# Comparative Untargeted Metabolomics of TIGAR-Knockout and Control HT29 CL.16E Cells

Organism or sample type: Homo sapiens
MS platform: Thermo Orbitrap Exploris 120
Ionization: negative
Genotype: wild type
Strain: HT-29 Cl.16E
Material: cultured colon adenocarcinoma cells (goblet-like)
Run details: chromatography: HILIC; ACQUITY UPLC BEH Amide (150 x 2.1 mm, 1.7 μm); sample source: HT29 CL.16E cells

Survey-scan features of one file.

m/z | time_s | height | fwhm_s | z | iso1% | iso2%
537.3308 | 212 | 1.0e6 | 2 | 1 | 27 | -
198.9918 | 212 | 9.8e5 | 2 | - | - | -
315.0123 | 212 | 9.3e5 | 2 | - | - | -
568.3620 | 212 | 6.0e5 | 3 | - | - | -
544.3059 | 212 | 5.1e5 | 3 | - | - | -
409.2356 | 212 | 3.2e6 | 3 | 1 | 18 | -
87.0451 | 212 | 2.9e6 | 2 | - | - | -
461.0803 | 212 | 2.5e6 | 2 | 1 | 20 | -
135.9451 | 212 | 2.5e6 | 3 | - | - | -
112.9611 | 212 | 1.8e6 | 3 | - | - | -
412.0581 | 212 | 1.8e6 | 2 | 1 | 28 | -
440.0530 | 212 | 1.6e6 | 2 | - | - | -
230.9731 | 212 | 1.5e6 | 2 | - | - | -
307.0242 | 212 | 1.4e6 | 2 | - | - | -
225.0074 | 212 | 8.4e5 | 1 | - | - | -
520.9398 | 212 | 6.0e5 | 2 | - | - | -
302.0552 | 212 | 4.9e5 | 2 | - | - | -
176.0564 | 213 | 1.2e6 | 2 | - | - | -
407.2200 | 213 | 9.4e5 | 4 | - | - | -
437.0534 | 213 | 8.3e5 | 2 | - | - | -
325.0348 | 213 | 7.0e5 | 2 | - | - | -
456.1386 | 213 | 5.2e5 | 1 | - | - | -
369.1774 | 213 | 5.0e5 | 1 | - | - | -
255.2330 | 213 | 4.2e6 | 40 | 1 | 17 | -
554.3101 | 213 | 2.1e6 | 4 | 1 | 32 | -
685.2006 | 213 | 1.3e6 | 2 | 1 | 42 | -
412.0756 | 213 | 5.4e5 | 2 | - | - | -
427.0691 | 213 | 3.8e6 | 1 | 1 | 13 | -
135.9451 | 213 | 2.5e6 | 2 | - | - | -
193.0354 | 213 | 1.4e6 | 5 | - | - | -
126.0197 | 213 | 9.2e5 | 4 | - | - | -
395.2564 | 213 | 7.0e5 | 2 | - | - | -
542.3464 | 214 | 2.0e6 | 3 | 1 | 26 | -
332.0923 | 214 | 5.5e6 | 2 | 1 | 11 | 4
102.0197 | 214 | 1.3e6 | 2 | - | - | -
181.0289 | 214 | 1.0e6 | 2 | - | - | -
145.0255 | 214 | 2.0e6 | 2 | - | - | -
134.0472 | 214 | 1.5e6 | 2 | - | - | -
101.0357 | 214 | 9.9e5 | 2 | - | - | -
173.0819 | 214 | 9.3e5 | 2 | - | - | -
463.0961 | 214 | 5.9e5 | 4 | - | - | -
177.0405 | 215 | 2.8e6 | 2 | 1 | 9 | -
88.0040 | 215 | 1.6e6 | 2 | - | - | -
259.0130 | 215 | 5.3e5 | 2 | - | - | -
129.0194 | 215 | 5.0e5 | 4 | - | - | -
199.0724 | 215 | 2.2e6 | 2 | 1 | 11 | -
528.2947 | 215 | 9.4e5 | 3 | - | - | -
653.3758 | 215 | 5.9e5 | 6 | - | - | -
304.0247 | 215 | 5.2e5 | 2 | - | - | -
291.0406 | 215 | 8.0e5 | 2 | - | - | -
195.0412 | 215 | 7.1e5 | 5 | - | - | -
258.1096 | 215 | 6.2e5 | 2 | - | - | -
275.0344 | 216 | 3.9e6 | 2 | 1 | 11 | -
319.0243 | 216 | 3.4e6 | 2 | 1 | 15 | 4
485.0748 | 216 | 1.8e6 | 2 | 1 | 19 | -
360.0850 | 216 | 1.1e6 | 3 | 1 | 22 | 40
144.0666 | 216 | 5.8e5 | 2 | - | - | -
182.0320 | 216 | 1.6e6 | 2 | - | - | -
232.9832 | 216 | 1.2e6 | 2 | - | - | -
464.0801 | 216 | 7.5e5 | 2 | - | - | -
444.9916 | 216 | 7.5e5 | 1 | - | - | -
423.0095 | 216 | 5.6e5 | 1 | - | - | -
498.0588 | 216 | 4.7e5 | 1 | - | - | -
183.0663 | 216 | 3.7e6 | 2 | 1 | 10 | -
639.3961 | 216 | 3.5e6 | 3 | - | - | -
243.0809 | 216 | 2.5e6 | 2 | - | - | -
217.0830 | 216 | 2.2e6 | 2 | 1 | 7 | -
72.9931 | 216 | 2.0e6 | 5 | - | - | -
105.0193 | 216 | 1.4e6 | 2 | - | - | -
139.0262 | 216 | 7.5e5 | 2 | - | - | -
517.0647 | 216 | 7.0e5 | 2 | - | - | -
74.0247 | 216 | 4.2e6 | 2 | - | - | -
157.0255 | 216 | 3.0e6 | 2 | 1 | 6 | -
113.0357 | 216 | 2.2e6 | 2 | - | - | -
104.0353 | 216 | 1.3e6 | 2 | - | - | -
328.0453 | 216 | 1.1e6 | 2 | 1 | 13 | -
215.0561 | 216 | 8.1e5 | 2 | - | - | -
380.0359 | 216 | 7.6e5 | 1 | - | - | -
72.0455 | 216 | 6.4e5 | 2 | - | - | -
245.9712 | 216 | 6.0e5 | 2 | - | - | -
513.0866 | 216 | 6.0e5 | 2 | - | - | -
187.0724 | 216 | 5.1e5 | 2 | - | - | -
162.9579 | 217 | 4.7e6 | 7 | - | - | -
84.0455 | 217 | 1.0e6 | 2 | - | - | -
682.4019 | 217 | 1.0e6 | 2 | 1 | 40 | -
315.0811 | 217 | 7.2e5 | 1 | - | - | -
76.9700 | 217 | 5.6e6 | 10 | - | - | -
640.3995 | 217 | 1.2e6 | 3 | 1 | 26 | -
119.0170 | 217 | 4.4e6 | 10 | - | - | -
112.0405 | 218 | 2.4e6 | 5 | - | - | -
72.9931 | 218 | 2.2e6 | 1 | - | - | -
134.0472 | 218 | 1.9e6 | 2 | 1 | 6 | -
190.0356 | 218 | 7.0e5 | 2 | - | - | -
96.9774 | 218 | 5.1e5 | 11 | - | - | -
89.0244 | 219 | 4.8e6 | 3 | - | - | -
229.0830 | 219 | 3.8e6 | 2 | - | - | -
185.0568 | 219 | 2.2e6 | 2 | - | - | -
152.9959 | 219 | 1.8e6 | 2 | - | - | -
114.9363 | 219 | 1.2e6 | 12 | - | - | -
275.0623 | 219 | 6.0e5 | 6 | - | - | -
215.0608 | 219 | 5.1e5 | 3 | - | - | -
422.0549 | 219 | 4.9e5 | 2 | - | - | -
162.9580 | 219 | 4.5e6 | 2 | - | - | -
135.9452 | 219 | 2.7e6 | 9 | - | - | -
369.1776 | 219 | 1.9e6 | 2 | - | - | -
210.0174 | 219 | 1.7e6 | 4 | - | - | -
279.0531 | 219 | 1.6e6 | 2 | - | - | -
239.0037 | 219 | 1.0e6 | 3 | - | - | -
313.0235 | 219 | 9.0e5 | 2 | - | - | -
313.1407 | 219 | 6.3e5 | 4 | - | - | -
176.0565 | 219 | 5.4e5 | 2 | - | - | -
287.0860 | 219 | 5.0e5 | 5 | - | - | -
262.0504 | 219 | 5.0e5 | 8 | - | - | -
423.0486 | 219 | 5.0e5 | 1 | - | - | -
204.0879 | 219 | 4.8e5 | 1 | - | - | -
498.1648 | 219 | 4.8e5 | 2 | - | - | -
117.0194 | 219 | 2.9e6 | 2 | - | - | -
452.9923 | 219 | 1.6e6 | 5 | - | - | -
137.9406 | 219 | 1.3e6 | 19 | - | - | -
132.8679 | 219 | 1.0e6 | 4 | - | - | -
274.0504 | 219 | 9.8e5 | 6 | - | - | -
495.9982 | 219 | 8.3e5 | 1 | - | - | -
251.0787 | 219 | 5.7e5 | 2 | - | - | -
207.0446 | 219 | 4.7e5 | 2 | - | - | -
654.0292 | 219 | 2.9e6 | 4 | - | - | -
125.0164 | 219 | 2.4e6 | 6 | - | - | -
123.9021 | 219 | 1.5e6 | 3 | - | - | -
200.0233 | 219 | 1.2e6 | 3 | - | - | -
365.0308 | 219 | 1.1e6 | 3 | - | - | -
352.0274 | 219 | 1.1e6 | 10 | - | - | -
194.9967 | 219 | 1.0e6 | 2 | - | - | -
377.0656 | 219 | 9.2e5 | 8 | - | - | -
125.9004 | 219 | 7.5e5 | 3 | - | - | -
311.1689 | 219 | 6.6e5 | 4 | - | - | -
347.0549 | 219 | 6.0e5 | 5 | - | - | -
464.1705 | 219 | 5.3e5 | 2 | - | - | -
367.0280 | 219 | 5.1e5 | 2 | - | - | -
137.0164 | 220 | 3.6e6 | 6 | 1 | 14 | 34
203.0866 | 220 | 3.0e6 | 5 | - | - | -
72.9931 | 220 | 2.8e6 | 8 | - | - | -
227.9607 | 220 | 2.6e6 | 2 | - | - | -
652.0326 | 220 | 2.0e6 | 4 | 1 | 37 | -
656.0252 | 220 | 1.6e6 | 4 | 1 | 55 | 24
260.0235 | 220 | 1.5e6 | 2 | - | - | -
217.0831 | 220 | 1.5e6 | 2 | - | - | -
310.1410 | 220 | 1.5e6 | 7 | - | - | -
257.0780 | 220 | 1.1e6 | 1 | - | - | -
274.0697 | 220 | 9.6e5 | 6 | - | - | -
238.0948 | 220 | 8.5e5 | 2 | - | - | -
96.9697 | 220 | 7.6e5 | 4 | - | - | -
209.9501 | 220 | 6.5e5 | 2 | - | - | -
136.8918 | 220 | 6.4e5 | 5 | - | - | -
298.0489 | 220 | 6.3e5 | 1 | - | - | -
176.9861 | 220 | 6.3e5 | 2 | - | - | -
456.9851 | 220 | 6.2e5 | 4 | - | - | -
500.0815 | 220 | 5.1e5 | 2 | - | - | -
259.0588 | 220 | 5.1e5 | 9 | - | - | -
255.0875 | 220 | 4.7e5 | 13 | - | - | -
349.0567 | 220 | 5.0e6 | 3 | 1 | 18 | 28
118.0663 | 220 | 2.5e6 | 7 | - | - | -
199.0302 | 220 | 2.5e6 | 2 | - | - | -
382.9946 | 220 | 2.0e6 | 2 | - | - | -
454.9888 | 220 | 1.7e6 | 5 | - | - | -
116.0506 | 220 | 1.7e6 | 6 | - | - | -
491.1702 | 220 | 1.5e6 | 2 | 1 | 32 | -
200.0239 | 220 | 1.3e6 | 5 | - | - | -
295.0340 | 220 | 1.2e6 | 2 | - | - | -
212.0298 | 220 | 1.1e6 | 5 | - | - | -
84.0455 | 220 | 8.1e5 | 2 | - | - | -
497.9948 | 220 | 7.6e5 | 5 | - | - | -
226.0277 | 220 | 6.6e5 | 4 | - | - | -
206.0492 | 220 | 6.6e5 | 2 | - | - | -
376.0257 | 220 | 6.1e5 | 3 | - | - | -
334.0175 | 220 | 5.8e5 | 3 | - | - | -
388.1156 | 220 | 5.2e5 | 1 | - | - | -
286.0505 | 220 | 2.9e6 | 6 | - | - | -
339.1994 | 220 | 1.5e6 | 15 | - | - | -
384.9904 | 220 | 1.2e6 | 2 | - | - | -
185.9940 | 220 | 1.2e6 | 2 | - | - | -
325.1844 | 220 | 1.0e6 | 16 | 1 | 31 | -
348.1327 | 220 | 9.8e5 | 5 | - | - | -
203.0673 | 220 | 8.7e5 | 2 | - | - | -
247.0937 | 220 | 8.1e5 | 1 | - | - | -
308.0560 | 220 | 7.5e5 | 3 | - | - | -
187.9910 | 220 | 6.9e5 | 2 | - | - | -
239.0598 | 220 | 6.4e5 | 4 | - | - | -
82.0298 | 220 | 6.2e5 | 2 | - | - | -
387.0418 | 220 | 5.8e5 | 3 | - | - | -
147.0300 | 220 | 5.7e5 | 3 | - | - | -
453.9958 | 220 | 5.0e5 | 4 | - | - | -
265.1481 | 220 | 4.9e5 | 2 | - | - | -
419.1701 | 220 | 4.8e5 | 5 | - | - | -
132.0303 | 221 | 1.3e6 | 2 | - | - | -
655.0314 | 221 | 1.1e6 | 4 | - | - | -
150.0173 | 221 | 1.0e6 | 2 | - | - | -
145.0143 | 221 | 8.2e5 | 5 | - | - | -
430.0843 | 221 | 7.6e5 | 2 | - | - | -
342.0243 | 221 | 6.3e5 | 3 | - | - | -
472.0008 | 221 | 6.1e5 | 2 | - | - | -
278.0619 | 221 | 4.9e5 | 4 | - | - | -
337.3114 | 221 | 4.8e5 | 14 | - | - | -
210.0328 | 221 | 2.7e6 | 6 | 1 | 18 | -
272.0348 | 221 | 1.5e6 | 8 | - | - | -
306.0831 | 221 | 1.4e6 | 2 | 1 | 34 | -
127.0135 | 221 | 9.2e5 | 5 | - | - | -
168.9813 | 221 | 8.2e5 | 2 | - | - | -
397.0725 | 221 | 6.3e5 | 3 | - | - | -
389.0756 | 221 | 5.9e5 | 2 | - | - | -
584.0324 | 221 | 4.7e5 | 2 | - | - | -
100.9337 | 221 | 1.1e6 | 4 | - | - | -
183.0776 | 221 | 1.0e6 | 5 | - | - | -
321.0642 | 221 | 1.0e6 | 6 | - | - | -
113.0245 | 221 | 6.4e5 | 3 | - | - | -
227.0674 | 221 | 5.5e6 | 5 | - | - | -
398.1040 | 221 | 3.9e6 | 4 | 1 | 19 | -
200.0362 | 221 | 2.2e6 | 1 | 1 | 15 | 36
371.1042 | 221 | 1.9e6 | 4 | - | - | -
300.0678 | 221 | 1.1e6 | 5 | - | - | -
226.0915 | 221 | 9.7e5 | 7 | - | - | -
101.0357 | 221 | 8.4e5 | 8 | - | - | -
232.9247 | 221 | 8.0e5 | 3 | - | - | -
240.0224 | 221 | 7.7e5 | 4 | - | - | -
277.0962 | 221 | 7.6e5 | 5 | - | - | -
319.0162 | 221 | 6.6e5 | 8 | - | - | -
127.0514 | 221 | 5.7e5 | 3 | - | - | -
155.0827 | 221 | 5.5e5 | 4 | - | - | -
442.1415 | 221 | 5.4e5 | 4 | - | - | -
163.0249 | 221 | 4.8e5 | 7 | - | - | -
399.0695 | 221 | 4.8e5 | 5 | - | - | -
288.1203 | 222 | 5.1e6 | 2 | 1 | 14 | -
218.1034 | 222 | 4.7e6 | 4 | - | - | -
134.0473 | 222 | 2.6e6 | 5 | - | - | -
199.0301 | 222 | 2.3e6 | 3 | - | - | -
134.8947 | 222 | 1.9e6 | 6 | - | - | -
257.9885 | 222 | 1.5e6 | 3 | - | - | -
215.0675 | 222 | 1.0e6 | 3 | - | - | -
208.9347 | 222 | 9.4e5 | 2 | - | - | -
309.0431 | 222 | 8.8e5 | 3 | - | - | -
437.0255 | 222 | 7.6e5 | 4 | - | - | -
375.1436 | 222 | 6.7e5 | 5 | - | - | -
307.9744 | 222 | 6.4e5 | 5 | - | - | -
198.0445 | 222 | 5.1e5 | 3 | - | - | -
295.0857 | 222 | 4.8e5 | 6 | - | - | -
149.0456 | 222 | 3.3e6 | 2 | - | - | -
376.0801 | 222 | 2.2e6 | 4 | 1 | 23 | 30
87.0088 | 222 | 2.1e6 | 4 | - | - | -
259.0396 | 222 | 1.0e6 | 6 | - | - | -
99.0088 | 222 | 1.0e6 | 7 | - | - | -
126.0197 | 222 | 9.6e5 | 4 | - | - | -
114.9582 | 222 | 8.5e5 | 23 | - | - | -
346.1169 | 222 | 8.5e5 | 4 | - | - | -
103.9990 | 222 | 8.4e5 | 4 | - | - | -
469.1413 | 222 | 8.3e5 | 3 | - | - | -
137.0357 | 222 | 7.4e5 | 6 | - | - | -
159.0300 | 222 | 7.2e5 | 5 | - | - | -
344.0746 | 222 | 5.2e5 | 4 | - | - | -
92.9280 | 222 | 5.2e5 | 3 | - | - | -
155.0463 | 222 | 5.1e5 | 5 | - | - | -
419.0544 | 222 | 4.8e6 | 4 | 1 | 23 | 55
332.0924 | 222 | 4.0e6 | 3 | 1 | 14 | -
261.0552 | 222 | 2.1e6 | 6 | - | - | -
435.0284 | 222 | 1.2e6 | 4 | - | - | -
252.0184 | 222 | 1.1e6 | 2 | - | - | -
449.0806 | 222 | 9.5e5 | 2 | - | - | -
228.0708 | 222 | 8.3e5 | 4 | - | - | -
202.0367 | 222 | 7.6e5 | 6 | - | - | -
373.1013 | 222 | 7.5e5 | 6 | - | - | -
309.1012 | 222 | 7.3e5 | 7 | - | - | -
296.1254 | 222 | 5.9e5 | 3 | - | - | -
423.0485 | 222 | 5.4e5 | 3 | - | - | -
477.0133 | 222 | 4.9e5 | 2 | - | - | -
335.0805 | 222 | 4.7e5 | 6 | - | - | -
254.0237 | 222 | 4.7e5 | 5 | - | - | -
245.0780 | 222 | 2.8e6 | 6 | 1 | 14 | -
213.0172 | 222 | 2.4e6 | 4 | - | - | -
238.0253 | 222 | 2.1e6 | 8 | - | - | -
400.1011 | 222 | 1.8e6 | 3 | - | - | -
305.0563 | 222 | 1.8e6 | 10 | - | - | -
342.0775 | 222 | 1.1e6 | 3 | - | - | -
215.0142 | 222 | 1.0e6 | 3 | - | - | -
119.0350 | 222 | 8.5e5 | 9 | - | - | -
78.9590 | 222 | 6.1e5 | 3 | - | - | -
224.0929 | 222 | 5.4e5 | 22 | - | - | -
431.1489 | 222 | 4.8e5 | 7 | - | - | -
250.9817 | 222 | 4.8e5 | 3 | - | - | -
473.1809 | 222 | 4.8e5 | 3 | - | - | -
642.0739 | 222 | 4.8e5 | 2 | - | - | -
76.9700 | 223 | 5.2e6 | 2 | - | - | -
255.9915 | 223 | 1.9e6 | 3 | - | - | -
314.0833 | 223 | 6.0e5 | 6 | - | - | -
168.0667 | 223 | 5.7e5 | 3 | - | - | -
111.0200 | 223 | 3.1e6 | 1 | - | - | -
270.0733 | 223 | 6.7e5 | 5 | - | - | -
141.0194 | 223 | 5.5e5 | 6 | - | - | -
162.9580 | 223 | 5.2e6 | 3 | - | - | -
162.0422 | 223 | 4.3e6 | 2 | 1 | 10 | -
180.0779 | 223 | 3.1e6 | 1 | 1 | 15 | -
87.0088 | 223 | 2.6e6 | 3 | - | - | -
304.0723 | 223 | 1.3e6 | 2 | - | - | -
221.0667 | 223 | 1.3e6 | 2 | - | - | -
425.1230 | 223 | 9.7e5 | 7 | - | - | -
561.1679 | 223 | 6.1e5 | 6 | - | - | -
268.1304 | 223 | 5.7e5 | 13 | - | - | -
130.0146 | 223 | 5.7e5 | 2 | - | - | -
252.0627 | 223 | 5.6e5 | 2 | - | - | -
371.9974 | 223 | 5.4e5 | 6 | - | - | -
95.9761 | 223 | 5.0e5 | 4 | - | - | -
314.1359 | 223 | 4.8e5 | 4 | - | - | -
287.0522 | 224 | 4.9e6 | 2 | 1 | 13 | -
226.0834 | 224 | 1.1e6 | 6 | - | - | -
243.0623 | 224 | 7.8e5 | 2 | - | - | -
434.2142 | 224 | 5.3e5 | 2 | - | - | -
154.9657 | 224 | 2.8e6 | 2 | - | - | -
244.0940 | 224 | 5.7e5 | 4 | - | - | -
299.0266 | 224 | 5.5e5 | 2 | - | - | -
214.0292 | 224 | 3.3e6 | 3 | - | - | -
112.9612 | 224 | 2.4e6 | 9 | - | - | -
290.0454 | 224 | 5.1e6 | 4 | - | - | -
119.0170 | 224 | 4.4e6 | 1 | - | - | -
355.1618 | 224 | 1.4e6 | 2 | - | - | -
325.0381 | 224 | 1.2e6 | 4 | - | - | -
96.9601 | 224 | 8.6e5 | 2 | - | - | -
326.0221 | 224 | 8.2e5 | 4 | - | - | -
327.0349 | 224 | 6.4e5 | 3 | - | - | -
88.9880 | 224 | 5.3e5 | 8 | - | - | -
162.9579 | 225 | 5.0e6 | 1 | - | - | -
258.0555 | 225 | 3.4e6 | 9 | - | - | -
212.0678 | 225 | 1.5e6 | 9 | - | - | -
153.0670 | 225 | 8.2e5 | 5 | - | - | -
352.0565 | 225 | 6.6e5 | 3 | - | - | -
133.0143 | 225 | 5.1e5 | 8 | - | - | -
122.9758 | 225 | 4.8e5 | 2 | - | - | -
259.0130 | 225 | 5.8e6 | 5 | - | - | -
256.0399 | 225 | 1.5e6 | 3 | 1 | 12 | -
257.0476 | 225 | 5.0e5 | 1 | - | - | -
139.0513 | 225 | 4.9e5 | 9 | - | - | -
203.0674 | 225 | 5.3e6 | 2 | 1 | 7 | -
180.0779 | 225 | 4.8e6 | 4 | - | - | -
125.0357 | 225 | 2.3e6 | 4 | - | - | -
149.0357 | 225 | 1.4e6 | 4 | - | - | -
537.0847 | 225 | 1.2e6 | 3 | 1 | 18 | -
98.0247 | 225 | 1.1e6 | 7 | - | - | -
328.0233 | 225 | 1.0e6 | 5 | - | - | -
579.1300 | 225 | 9.0e5 | 2 | 1 | 26 | -
152.5165 | 225 | 7.0e5 | 4 | - | - | -
291.0488 | 225 | 6.9e5 | 3 | - | - | -
137.0721 | 225 | 6.2e5 | 5 | - | - | -
318.1308 | 225 | 6.0e5 | 2 | - | - | -
279.0294 | 225 | 5.8e5 | 3 | - | - | -
165.0669 | 225 | 5.2e5 | 31 | - | - | -
295.0243 | 225 | 3.9e6 | 3 | 1 | 10 | -
242.0783 | 225 | 1.1e6 | 5 | - | - | -
143.0463 | 225 | 7.2e5 | 6 | - | - | -
510.0833 | 225 | 6.2e5 | 3 | - | - | -
250.0391 | 225 | 5.1e5 | 2 | - | - | -
307.0382 | 225 | 5.1e5 | 3 | - | - | -
164.9550 | 226 | 2.1e6 | 17 | - | - | -
135.9452 | 226 | 2.0e6 | 4 | - | - | -
183.9675 | 226 | 1.9e6 | 15 | - | - | -
580.1141 | 226 | 1.2e6 | 3 | 1 | 17 | -
112.0057 | 226 | 6.5e5 | 3 | - | - | -
97.0407 | 226 | 5.4e5 | 6 | - | - | -
258.1096 | 226 | 9.7e5 | 2 | - | - | -
173.0568 | 226 | 6.8e5 | 2 | - | - | -
517.0713 | 226 | 5.4e5 | 2 | - | - | -
484.7772 | 226 | 5.1e5 | 2 | - | - | -
256.0592 | 226 | 5.0e5 | 2 | - | - | -
226.0551 | 226 | 1.9e6 | 5 | - | - | -
80.9651 | 226 | 7.2e5 | 6 | - | - | -
181.0619 | 226 | 7.2e5 | 6 | - | - | -
538.0685 | 227 | 5.7e5 | 3 | - | - | -
72.9931 | 227 | 1.8e6 | 7 | - | - | -
601.3279 | 227 | 1.7e6 | 3 | 1 | 47 | -
136.9646 | 227 | 1.0e6 | 3 | - | - | -
187.0724 | 227 | 8.8e5 | 2 | - | - | -
193.9860 | 227 | 1.0e6 | 3 | - | - | -
334.0352 | 227 | 1.0e6 | 3 | - | - | -
112.9611 | 228 | 1.8e6 | 2 | - | - | -
171.0663 | 228 | 6.2e5 | 2 | - | - | -
157.0367 | 228 | 2.4e6 | 2 | 1 | 4 | 5
223.0395 | 229 | 6.9e5 | 2 | - | - | -
97.0044 | 229 | 5.8e5 | 3 | - | - | -
378.0582 | 229 | 4.9e5 | 2 | - | - | -
171.0663 | 229 | 2.5e6 | 2 | 1 | 9 | -
185.0567 | 229 | 1.6e6 | 1 | - | - | -
239.9618 | 229 | 9.9e5 | 2 | - | - | -
127.0765 | 229 | 8.3e5 | 2 | - | - | -
215.1038 | 229 | 4.7e5 | 7 | - | - | -
136.0074 | 229 | 6.3e5 | 2 | - | - | -
162.0561 | 230 | 3.5e6 | 2 | - | - | -
504.0864 | 230 | 3.1e6 | 2 | 1 | 20 | 7
119.0170 | 230 | 5.3e6 | 9 | - | - | -
298.0700 | 230 | 9.2e5 | 5 | 1 | 16 | -
135.9451 | 231 | 1.6e6 | 6 | - | - | -
112.0517 | 231 | 1.2e6 | 7 | - | - | -
243.0276 | 231 | 9.4e5 | 7 | - | - | -
177.0405 | 231 | 6.2e5 | 3 | - | - | -
331.0381 | 231 | 6.0e5 | 17 | - | - | -
242.0436 | 231 | 8.6e5 | 3 | - | - | -
116.0353 | 231 | 6.2e5 | 3 | - | - | -
